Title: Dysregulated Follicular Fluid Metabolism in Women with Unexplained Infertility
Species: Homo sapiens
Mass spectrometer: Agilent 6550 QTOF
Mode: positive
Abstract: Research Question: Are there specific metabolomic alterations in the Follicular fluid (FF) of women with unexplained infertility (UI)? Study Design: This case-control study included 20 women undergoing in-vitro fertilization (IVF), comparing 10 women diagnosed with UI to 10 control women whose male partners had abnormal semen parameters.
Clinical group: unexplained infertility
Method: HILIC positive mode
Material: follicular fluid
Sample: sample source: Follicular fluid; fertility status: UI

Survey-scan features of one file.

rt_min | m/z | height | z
11.07 | 238.0678 | 1.4e3 | -
11.07 | 381.2113 | 1.1e3 | -
11.07 | 434.1318 | 9.8e2 | -
11.12 | 144.0638 | 3.7e3 | -
11.12 | 246.0776 | 3.6e3 | -
11.12 | 219.0840 | 2.3e3 | -
11.12 | 178.0241 | 2.0e3 | -
11.12 | 191.0123 | 1.9e3 | -
11.12 | 307.1286 | 1.9e3 | -
11.12 | 325.1404 | 1.8e3 | -
11.12 | 490.7893 | 1.5e3 | -
11.12 | 324.1082 | 1.5e3 | -
11.12 | 292.1257 | 1.3e3 | -
11.12 | 141.0641 | 1.3e3 | -
11.12 | 202.1072 | 1.2e3 | -
11.12 | 187.0566 | 1.2e3 | -
11.12 | 255.0322 | 1.2e3 | -
11.12 | 242.1243 | 1.1e3 | -
11.12 | 335.0976 | 9.7e2 | -
11.21 | 332.8819 | 9.5e3 | -
11.21 | 380.1819 | 7.8e3 | -
11.21 | 266.1179 | 3.9e3 | -
11.21 | 238.1138 | 2.5e3 | -
11.21 | 245.0934 | 2.4e3 | -
11.21 | 290.0698 | 1.8e3 | -
11.21 | 162.0719 | 1.8e3 | -
11.21 | 361.1032 | 1.7e3 | -
11.21 | 614.7525 | 1.7e3 | -
11.21 | 203.0810 | 1.6e3 | -
11.21 | 606.2508 | 1.6e3 | -
11.21 | 148.0407 | 1.4e3 | -
11.21 | 469.2463 | 1.2e3 | -
11.21 | 404.1429 | 1.2e3 | -
11.21 | 263.0769 | 1.2e3 | -
11.21 | 410.2147 | 1.0e3 | -
11.26 | 146.9783 | 6.4e3 | -
11.26 | 150.0572 | 2.5e3 | -
11.26 | 380.2162 | 2.0e3 | -
11.26 | 201.1206 | 1.7e3 | -
11.26 | 129.0656 | 1.4e3 | -
11.26 | 156.1107 | 1.3e3 | -
11.26 | 206.1154 | 1.2e3 | -
11.26 | 784.7131 | 1.2e3 | -
11.26 | 179.0327 | 1.1e3 | -
11.26 | 290.2662 | 9.5e2 | -
11.35 | 344.1423 | 9.4e3 | -
11.35 | 103.9541 | 8.4e3 | -
11.35 | 278.1162 | 1.7e3 | -
11.35 | 307.0816 | 1.7e3 | -
11.35 | 316.1748 | 1.5e3 | -
11.35 | 257.0932 | 1.2e3 | -
11.35 | 396.2104 | 1.2e3 | -
11.41 | 309.1802 | 3.1e3 | -
11.41 | 136.0595 | 2.7e3 | -
11.41 | 296.1138 | 2.1e3 | -
11.41 | 588.7635 | 2.0e3 | -
11.41 | 135.0778 | 1.2e3 | -
11.41 | 213.0664 | 1.2e3 | -
11.41 | 468.8068 | 1.0e3 | -
11.41 | 142.0481 | 1.0e3 | -
11.41 | 183.1102 | 9.3e2 | -
11.49 | 302.1566 | 3.2e3 | -
11.49 | 296.1300 | 2.1e3 | -
11.49 | 268.1159 | 1.3e3 | -
11.49 | 377.1847 | 1.1e3 | -
11.49 | 504.2437 | 9.6e2 | -
11.49 | 516.7774 | 9.3e2 | -
11.55 | 224.0900 | 3.3e3 | -
11.55 | 332.0951 | 1.8e3 | -
11.55 | 450.9469 | 1.6e3 | -
11.55 | 333.1711 | 1.5e3 | -
11.55 | 570.9047 | 1.4e3 | -
11.55 | 293.0436 | 1.2e3 | -
11.55 | 261.0560 | 1.0e3 | -
11.55 | 136.9294 | 8.1e2 | -
11.65 | 381.1846 | 2.8e3 | -
11.65 | 325.1774 | 1.5e3 | -
11.65 | 319.1644 | 1.4e3 | -
11.65 | 806.6956 | 1.3e3 | -
11.65 | 247.0402 | 1.2e3 | -
11.65 | 416.8762 | 1.1e3 | -
11.65 | 635.1354 | 1.1e3 | -
11.70 | 142.9997 | 3.0e3 | -
11.70 | 234.9054 | 1.8e3 | -
11.70 | 384.1120 | 1.5e3 | -
11.70 | 566.7813 | 1.5e3 | -
11.70 | 186.0734 | 1.2e3 | -
11.80 | 222.0950 | 6.2e3 | -
11.80 | 301.1370 | 1.2e3 | -
11.80 | 216.1217 | 1.2e3 | -
11.80 | 133.0632 | 1.0e3 | -
11.85 | 349.1574 | 9.4e3 | -
11.85 | 258.1423 | 4.6e3 | -
11.85 | 100.0802 | 2.7e3 | -
11.85 | 281.1111 | 2.4e3 | -
11.85 | 107.0486 | 1.6e3 | -
11.85 | 378.2030 | 1.0e3 | -
11.85 | 449.2406 | 9.2e2 | -
11.94 | 382.1695 | 2.2e3 | -
11.94 | 155.0472 | 1.6e3 | -
11.94 | 550.8113 | 1.4e3 | -
11.94 | 363.1725 | 1.2e3 | -
11.94 | 137.0678 | 9.6e2 | -
11.94 | 506.2614 | 9.6e2 | -
12.00 | 242.1001 | 2.2e3 | -
12.00 | 258.1064 | 1.7e3 | -
12.00 | 195.0569 | 1.2e3 | -
12.00 | 370.1868 | 1.2e3 | -
12.09 | 210.0741 | 7.1e3 | -
12.09 | 172.1310 | 6.8e3 | -
12.09 | 256.1188 | 3.0e3 | -
12.09 | 140.0685 | 1.6e3 | -
12.09 | 168.0673 | 1.3e3 | -
12.14 | 121.0378 | 7.1e3 | -
12.14 | 172.0948 | 6.7e3 | -
12.14 | 304.1473 | 1.8e3 | -
12.14 | 201.0417 | 1.5e3 | -
12.14 | 194.0471 | 9.6e2 | -
12.23 | 114.0634 | 3.5e3 | -
12.23 | 367.1453 | 2.3e3 | -
12.23 | 494.7949 | 1.8e3 | -
12.23 | 325.1401 | 1.7e3 | -
12.23 | 203.0816 | 1.4e3 | -
12.23 | 202.2257 | 9.7e2 | -
12.28 | 220.0792 | 9.4e3 | -
12.28 | 211.0676 | 8.0e3 | -
12.28 | 506.0939 | 5.8e3 | 1
12.28 | 186.0841 | 2.8e3 | -
12.28 | 110.0348 | 2.1e3 | -
12.28 | 440.2367 | 1.8e3 | -
12.28 | 129.9927 | 1.4e3 | -
12.28 | 410.2040 | 1.0e3 | -
12.38 | 298.0928 | 7.8e3 | -
12.38 | 368.1526 | 3.8e3 | -
12.38 | 174.0746 | 3.7e3 | -
12.38 | 232.1158 | 3.5e3 | -
12.38 | 136.0393 | 2.6e3 | -
12.38 | 528.0753 | 2.2e3 | -
12.38 | 296.1232 | 2.1e3 | -
12.38 | 129.0643 | 2.0e3 | -
12.38 | 310.0934 | 1.9e3 | -
12.38 | 127.0713 | 1.8e3 | -
12.38 | 280.0832 | 1.8e3 | -
12.38 | 480.1818 | 1.8e3 | -
12.38 | 288.1479 | 1.5e3 | -
12.38 | 327.1725 | 1.4e3 | -
12.38 | 260.1469 | 1.2e3 | -
12.38 | 185.0644 | 1.1e3 | -
12.38 | 614.1570 | 9.1e2 | -
12.38 | 690.8612 | 8.5e2 | -
12.43 | 328.1033 | 3.5e3 | -
12.43 | 217.1144 | 2.3e3 | -
12.43 | 202.1063 | 2.2e3 | -
12.43 | 269.1134 | 1.8e3 | -
12.43 | 240.0876 | 1.5e3 | -
12.51 | 238.0689 | 9.9e3 | -
12.51 | 256.0792 | 9.9e3 | -
12.51 | 126.0535 | 9.6e3 | -
12.51 | 331.1077 | 5.7e3 | -
12.51 | 196.0584 | 4.5e3 | -
12.51 | 100.0768 | 3.3e3 | -
12.51 | 228.0864 | 2.6e3 | -
12.51 | 237.0837 | 2.1e3 | -
12.51 | 220.0590 | 1.9e3 | -
12.51 | 164.0690 | 1.7e3 | -
12.51 | 142.0485 | 1.3e3 | -
12.51 | 157.0596 | 1.2e3 | -
12.56 | 226.0696 | 3.5e3 | -
12.56 | 171.0747 | 2.6e3 | -
12.56 | 127.0378 | 2.2e3 | -
12.56 | 180.0637 | 1.8e3 | -
12.56 | 108.0433 | 1.2e3 | -
12.66 | 206.1148 | 7.2e3 | 1
12.66 | 162.0730 | 4.6e3 | -
12.66 | 288.1422 | 1.9e3 | -
12.66 | 306.1502 | 1.8e3 | -
12.66 | 305.1513 | 9.2e2 | -
12.71 | 264.1052 | 8.9e3 | -
12.71 | 246.0936 | 5.7e3 | -
12.71 | 159.1113 | 4.8e3 | -
12.71 | 293.0958 | 3.0e3 | -
12.71 | 215.0990 | 1.3e3 | -
12.71 | 145.0486 | 1.1e3 | -
12.71 | 157.1376 | 1.0e3 | -
12.79 | 229.1157 | 4.7e3 | -
12.79 | 200.0538 | 3.3e3 | -
12.79 | 182.0427 | 2.6e3 | -
12.79 | 186.0743 | 1.9e3 | -
12.79 | 122.0259 | 1.5e3 | -
12.79 | 132.0746 | 1.4e3 | -
12.79 | 202.0687 | 1.4e3 | -
12.79 | 155.1164 | 1.1e3 | -
12.79 | 246.1316 | 1.1e3 | -
12.79 | 175.0375 | 1.1e3 | -
12.85 | 344.1315 | 6.0e3 | -
12.85 | 274.1367 | 2.9e3 | -
12.85 | 343.0609 | 2.6e3 | -
12.85 | 471.1776 | 2.3e3 | -
12.85 | 333.1732 | 1.6e3 | -
12.85 | 257.1116 | 1.4e3 | -
